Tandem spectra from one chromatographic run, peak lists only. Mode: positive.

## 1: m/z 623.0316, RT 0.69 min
125.966 ... 37; 269.925 ... 41; 289.932 ... 61; 290.915 ... 43; 291.927 ... 37; 329.949 ... 36; 331.944 ... 115; 351.953 ... 77; 353.947 ... 46; 373.958 ... 39; 393.964 ... 212; 395.961 ... 38; 413.972 ... 137; 415.967 ... 127; 455.984 ... 196; 457.980 ... 58; 475.990 ... 204; 477.986 ... 331; 478.982 ... 38; 540.004 ... 872; 541.007 ... 94; 558.015 ... 287; 559.019 ... 36; 623.032 ... 999

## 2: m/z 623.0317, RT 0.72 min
269.925 ... 45; 287.937 ... 37; 289.931 ... 72; 290.916 ... 43; 291.927 ... 40; 331.945 ... 100; 351.952 ... 75; 353.948 ... 48; 393.964 ... 211; 395.961 ... 37; 413.972 ... 123; 415.968 ... 122; 455.983 ... 182; 457.979 ... 65; 475.990 ... 220; 477.986 ... 354; 478.983 ... 42; 540.004 ... 878; 541.008 ... 106; 558.016 ... 297; 623.031 ... 999

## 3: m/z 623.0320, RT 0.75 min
269.924 ... 45; 287.937 ... 38; 289.932 ... 64; 290.917 ... 37; 329.950 ... 36; 331.945 ... 104; 333.941 ... 34; 351.952 ... 79; 353.948 ... 38; 373.957 ... 37; 393.963 ... 209; 395.960 ... 46; 413.972 ... 146; 415.967 ... 128; 455.984 ... 182; 457.978 ... 54; 475.991 ... 191; 477.986 ... 334; 478.980 ... 35; 540.004 ... 849; 541.006 ... 95; 558.015 ... 283; 559.018 ... 37; 623.031 ... 999

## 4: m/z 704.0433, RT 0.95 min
602.014 ... 122; 644.009 ... 999; 645.016 ... 120; 685.976 ... 64

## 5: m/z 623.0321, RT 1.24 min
274.921 ... 36; 287.936 ... 46; 289.931 ... 68; 290.915 ... 39; 291.927 ... 39; 329.949 ... 39; 331.944 ... 104; 351.952 ... 82; 353.947 ... 42; 373.957 ... 37; 393.964 ... 188; 395.961 ... 45; 413.970 ... 152; 415.967 ... 140; 455.982 ... 182; 457.980 ... 63; 475.991 ... 211; 477.985 ... 359; 478.983 ... 37; 540.004 ... 904; 541.007 ... 109; 558.014 ... 292; 623.031 ... 999

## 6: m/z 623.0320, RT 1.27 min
269.925 ... 35; 287.936 ... 36; 289.932 ... 67; 290.916 ... 41; 291.927 ... 46; 331.945 ... 85; 351.951 ... 86; 352.937 ... 36; 353.946 ... 48; 393.964 ... 197; 413.971 ... 113; 415.966 ... 129; 455.984 ... 172; 457.979 ... 57; 475.990 ... 207; 477.986 ... 347; 478.983 ... 43; 540.004 ... 888; 541.008 ... 101; 558.015 ... 302; 623.032 ... 999

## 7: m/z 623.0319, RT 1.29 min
269.926 ... 48; 289.931 ... 66; 290.915 ... 41; 291.927 ... 35; 311.936 ... 40; 329.951 ... 37; 331.944 ... 111; 351.952 ... 91; 353.947 ... 50; 373.958 ... 41; 393.965 ... 228; 395.961 ... 41; 413.972 ... 122; 415.967 ... 115; 455.984 ... 172; 457.979 ... 47; 475.991 ... 183; 477.986 ... 337; 478.980 ... 43; 540.004 ... 865; 541.006 ... 98; 558.016 ... 277; 559.019 ... 38; 623.032 ... 999

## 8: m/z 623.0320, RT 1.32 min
269.924 ... 37; 287.936 ... 38; 289.932 ... 65; 291.927 ... 38; 329.949 ... 42; 331.945 ... 90; 351.952 ... 72; 353.948 ... 47; 373.958 ... 38; 393.965 ... 215; 413.972 ... 121; 415.968 ... 121; 455.984 ... 180; 457.980 ... 50; 475.990 ... 190; 477.986 ... 323; 478.983 ... 44; 540.005 ... 892; 541.007 ... 103; 558.016 ... 281; 623.032 ... 999

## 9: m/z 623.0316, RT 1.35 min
269.924 ... 37; 289.932 ... 74; 290.915 ... 36; 291.928 ... 39; 329.948 ... 36; 331.944 ... 124; 351.952 ... 81; 353.949 ... 35; 373.957 ... 40; 393.965 ... 227; 413.972 ... 125; 415.967 ... 128; 455.984 ... 193; 457.979 ... 62; 475.990 ... 205; 477.985 ... 374; 478.986 ... 40; 540.005 ... 887; 541.007 ... 98; 558.016 ... 285; 559.019 ... 38; 623.032 ... 999

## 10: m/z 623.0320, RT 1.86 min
125.966 ... 39; 269.925 ... 37; 287.935 ... 37; 289.932 ... 60; 290.916 ... 42; 331.945 ... 97; 333.940 ... 36; 351.952 ... 87; 353.947 ... 44; 393.964 ... 196; 413.972 ... 122; 415.966 ... 123; 455.984 ... 168; 457.979 ... 61; 475.990 ... 201; 477.986 ... 357; 478.986 ... 36; 540.004 ... 868; 541.007 ... 95; 558.015 ... 258; 623.032 ... 999

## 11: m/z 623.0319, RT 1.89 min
125.966 ... 40; 269.925 ... 35; 289.932 ... 60; 290.916 ... 40; 331.945 ... 89; 351.952 ... 68; 353.949 ... 37; 373.958 ... 35; 393.964 ... 204; 395.959 ... 37; 413.972 ... 127; 415.968 ... 90; 455.984 ... 171; 457.978 ... 52; 475.991 ... 202; 477.986 ... 309; 478.985 ... 44; 540.005 ... 813; 541.009 ... 89; 558.016 ... 266; 623.032 ... 999

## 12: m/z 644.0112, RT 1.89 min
582.011 ... 62; 602.028 ... 267; 644.012 ... 999

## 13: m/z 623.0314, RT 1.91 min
125.966 ... 35; 269.924 ... 41; 287.935 ... 38; 289.930 ... 52; 291.927 ... 36; 331.944 ... 99; 351.952 ... 66; 393.964 ... 203; 395.959 ... 37; 413.971 ... 112; 415.966 ... 124; 455.983 ... 180; 457.978 ... 60; 475.991 ... 194; 477.986 ... 340; 540.004 ... 864; 541.007 ... 94; 558.015 ... 285; 623.032 ... 999

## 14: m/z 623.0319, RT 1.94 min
269.924 ... 36; 287.936 ... 38; 289.933 ... 49; 290.916 ... 37; 331.945 ... 93; 333.940 ... 36; 351.952 ... 64; 353.947 ... 39; 393.964 ... 175; 413.971 ... 132; 415.966 ... 121; 455.983 ... 154; 457.979 ... 52; 475.989 ... 170; 477.986 ... 312; 540.004 ... 859; 541.004 ... 85; 558.014 ... 248; 623.031 ... 999

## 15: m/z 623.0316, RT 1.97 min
289.931 ... 39; 290.916 ... 41; 329.949 ... 35; 331.945 ... 97; 351.952 ... 65; 353.946 ... 37; 373.959 ... 39; 393.963 ... 182; 413.971 ... 111; 415.967 ... 115; 455.984 ... 165; 457.981 ... 56; 475.990 ... 177; 477.986 ... 306; 478.985 ... 38; 540.004 ... 818; 541.006 ... 98; 558.014 ... 272; 623.031 ... 999

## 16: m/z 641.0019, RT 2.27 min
602.022 ... 999; 603.020 ... 304

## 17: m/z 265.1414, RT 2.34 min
89.008 ... 39; 117.006 ... 345; 118.010 ... 47; 134.013 ... 34; 145.005 ... 912; 146.009 ... 94; 149.037 ... 173; 150.037 ... 24; 177.034 ... 999; 178.039 ... 51

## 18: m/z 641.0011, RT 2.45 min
602.021 ... 999

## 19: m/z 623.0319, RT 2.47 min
287.936 ... 36; 289.932 ... 49; 290.915 ... 35; 329.949 ... 37; 331.944 ... 91; 351.951 ... 71; 353.948 ... 37; 393.964 ... 180; 413.971 ... 125; 415.967 ... 117; 455.983 ... 141; 457.981 ... 45; 475.990 ... 208; 477.986 ... 318; 540.004 ... 801; 541.006 ... 106; 558.015 ... 254; 623.031 ... 999

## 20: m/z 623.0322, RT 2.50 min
289.932 ... 62; 331.944 ... 102; 333.941 ... 38; 351.952 ... 67; 373.957 ... 39; 393.964 ... 190; 413.971 ... 120; 415.966 ... 109; 455.984 ... 175; 457.979 ... 58; 475.991 ... 178; 477.986 ... 328; 540.005 ... 827; 541.007 ... 78; 558.015 ... 296; 623.032 ... 999

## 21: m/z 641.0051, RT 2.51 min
602.022 ... 999

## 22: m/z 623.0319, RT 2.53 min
269.924 ... 37; 289.932 ... 63; 329.950 ... 36; 331.944 ... 97; 351.952 ... 60; 353.946 ... 43; 393.964 ... 184; 413.971 ... 128; 415.966 ... 126; 455.982 ... 166; 457.981 ... 51; 475.990 ... 178; 477.985 ... 332; 540.004 ... 839; 541.006 ... 107; 558.015 ... 266; 623.032 ... 999

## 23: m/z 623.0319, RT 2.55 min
269.925 ... 41; 289.931 ... 55; 290.916 ... 37; 291.927 ... 40; 331.944 ... 95; 333.940 ... 40; 351.952 ... 66; 393.964 ... 176; 413.971 ... 128; 415.967 ... 127; 455.983 ... 158; 457.980 ... 50; 475.990 ... 195; 477.986 ... 341; 478.984 ... 38; 540.005 ... 835; 541.006 ... 84; 558.016 ... 272; 623.032 ... 999

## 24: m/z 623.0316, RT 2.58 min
125.966 ... 36; 269.925 ... 47; 289.932 ... 53; 291.927 ... 41; 329.949 ... 41; 331.944 ... 105; 351.951 ... 78; 353.948 ... 37; 393.965 ... 175; 395.959 ... 43; 413.972 ... 126; 415.967 ... 95; 455.984 ... 156; 457.979 ... 51; 475.990 ... 195; 477.986 ... 329; 478.985 ... 36; 540.004 ... 869; 541.006 ... 81; 558.015 ... 307; 623.032 ... 999

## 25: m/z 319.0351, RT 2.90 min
136.999 ... 112; 164.997 ... 64; 227.018 ... 55; 228.021 ... 30; 229.032 ... 60; 245.030 ... 49; 255.018 ... 26; 257.031 ... 37; 273.027 ... 999; 274.029 ... 154; 275.032 ... 23

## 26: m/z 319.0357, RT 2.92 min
136.999 ... 111; 138.003 ... 27; 164.997 ... 79; 171.023 ... 20; 199.024 ... 29; 201.035 ... 48; 203.018 ... 24; 227.019 ... 52; 229.033 ... 77; 245.027 ... 78; 255.016 ... 73; 256.019 ... 50; 257.029 ... 71; 273.028 ... 999; 274.031 ... 129; 275.031 ... 26

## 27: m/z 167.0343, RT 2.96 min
74.993 ... 117; 84.930 ... 284; 91.026 ... 165; 102.945 ... 80; 110.992 ... 197; 124.060 ... 130; 132.988 ... 440; 133.992 ... 133; 134.984 ... 97; 149.022 ... 97; 151.001 ... 999; 152.000 ... 122; 167.037 ... 147

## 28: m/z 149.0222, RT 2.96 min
73.013 ... 146; 74.993 ... 183; 93.006 ... 61; 104.953 ... 36; 107.026 ... 42; 114.976 ... 452; 120.950 ... 75; 132.989 ... 999; 133.988 ... 122; 138.966 ... 104; 149.021 ... 40

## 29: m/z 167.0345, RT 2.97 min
73.013 ... 27; 74.993 ... 111; 84.928 ... 34; 92.979 ... 29; 110.996 ... 37; 114.976 ... 46; 124.063 ... 42; 132.989 ... 463; 133.988 ... 68; 149.021 ... 97; 151.001 ... 999; 152.003 ... 65; 167.034 ... 73

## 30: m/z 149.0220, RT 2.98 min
60.975 ... 49; 73.014 ... 79; 74.993 ... 201; 91.028 ... 35; 104.955 ... 28; 114.976 ... 398; 115.978 ... 59; 120.951 ... 49; 131.007 ... 31; 132.989 ... 999; 133.989 ... 118; 134.984 ... 33; 138.964 ... 28; 149.022 ... 65

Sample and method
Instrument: impact HD
Run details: run type: standard; material: EQPQKE standard mix
Dataset: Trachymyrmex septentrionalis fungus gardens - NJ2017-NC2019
